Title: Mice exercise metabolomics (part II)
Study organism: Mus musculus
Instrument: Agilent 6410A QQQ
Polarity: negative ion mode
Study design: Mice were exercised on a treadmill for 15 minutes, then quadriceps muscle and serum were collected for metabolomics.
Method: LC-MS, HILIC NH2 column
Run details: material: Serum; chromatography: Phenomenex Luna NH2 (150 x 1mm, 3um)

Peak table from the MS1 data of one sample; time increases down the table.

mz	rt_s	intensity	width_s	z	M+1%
281.250	523	1.0e3	54	-	-
159.846	523	8.4e2	51	-	-
380.978	523	7.9e2	60	-	-
198.961	523	7.5e2	10	-	-
257.053	524	1.0e3	26	-	-
329.099	524	8.4e2	5	-	-
192.073	525	8.4e2	12	-	-
211.067	526	1.3e3	38	-	-
210.932	526	1.1e3	8	-	-
235.001	526	8.7e2	18	-	-
267.026	526	7.2e2	7	-	-
339.035	527	7.9e2	24	-	-
135.972	527	6.8e2	51	-	-
705.993	528	1.2e3	488	-	-
325.019	528	8.2e2	5	-	-
286.103	529	9.4e2	25	-	-
316.068	529	7.0e2	38	-	-
329.096	530	1.1e3	8	-	-
194.988	530	8.0e2	18	-	-
274.055	531	1.7e3	103	-	-
194.907	531	9.5e2	12	-	-
265.149	531	9.1e2	25	-	-
281.252	531	8.7e2	8	-	-
177.039	532	1.5e3	10	-	-
265.037	532	9.4e2	9	-	-
199.807	532	8.3e2	79	-	-
159.848	533	9.9e2	32	-	-
233.046	534	1.2e3	12	-	-
257.050	534	1.1e3	24	-	-
129.057	534	8.3e2	29	-	-
325.026	535	9.0e2	4	-	-
174.924	535	8.6e2	13	-	-
267.021	535	8.3e2	11	-	-
250.043	535	7.9e2	15	-	-
276.056	536	8.4e2	16	-	-
230.918	537	1.1e3	37	-	-
594.965	537	8.3e2	64	-	-
171.105	537	7.1e2	17	-	-
265.032	538	1.0e3	23	-	-
177.043	539	1.5e3	27	-	-
261.134	539	1.1e3	18	-	-
233.003	541	1.8e3	79	-	-
209.071	541	1.2e3	26	-	-
162.840	541	8.1e2	55	-	-
289.077	541	7.1e2	9	-	-
180.992	542	1.4e3	29	-	-
257.821	542	1.3e3	35	-	-
194.939	542	1.1e3	6	-	-
330.978	543	1.1e3	19	-	-
284.271	543	9.2e2	10	-	-
281.250	543	8.6e2	71	-	-
197.808	544	1.5e3	14	-	-
280.986	544	1.4e3	59	-	-
345.093	544	1.2e3	48	-	-
173.962	544	8.4e2	8	-	-
271.090	546	1.7e3	40	-	-
198.963	546	9.3e2	19	-	-
235.003	546	8.0e2	17	-	-
275.112	546	8.0e2	15	-	-
262.064	546	7.0e2	33	-	-
250.041	547	8.3e2	20	-	-
233.041	548	1.3e3	18	-	-
234.003	548	8.5e2	11	-	-
198.959	548	7.9e2	10	-	-
285.048	548	7.6e2	17	-	-
1030.010	548	6.9e2	30	-	-
136.936	549	1.2e3	8	-	-
195.043	549	7.7e2	11	-	-
339.040	550	8.9e2	15	-	-
257.054	550	8.9e2	15	-	-
199.805	551	9.0e2	14	-	-
173.959	552	8.7e2	46	-	-
286.105	552	8.2e2	40	-	-
265.146	552	7.1e2	14	-	-
331.122	553	7.8e2	7	-	-
494.971	554	8.1e2	33	-	-
263.057	555	1.7e3	31	-	-
233.046	555	1.4e3	10	-	-
180.994	555	1.3e3	57	-	-
276.054	555	8.7e2	11	-	-
269.248	555	7.0e2	35	-	-
288.070	555	6.9e2	58	-	-
209.069	556	1.2e3	19	-	-
199.172	556	1.1e3	53	-	-
339.034	556	7.2e2	4	-	-
257.051	557	1.1e3	28	-	-
380.974	557	8.9e2	6	-	-
326.033	559	9.9e2	53	-	-
194.937	561	1.2e3	19	-	-
284.272	561	9.1e2	10	-	-
168.838	561	8.8e2	19	-	-
330.083	561	8.1e2	11	-	-
289.078	561	7.9e2	8	-	-
394.976	561	7.5e2	67	-	-
174.061	561	7.5e2	23	-	-
330.918	561	7.3e2	10	-	-
233.042	562	1.0e3	7	-	-
494.974	562	7.8e2	45	-	-
235.000	562	7.3e2	13	-	-
345.092	563	1.2e3	14	-	-
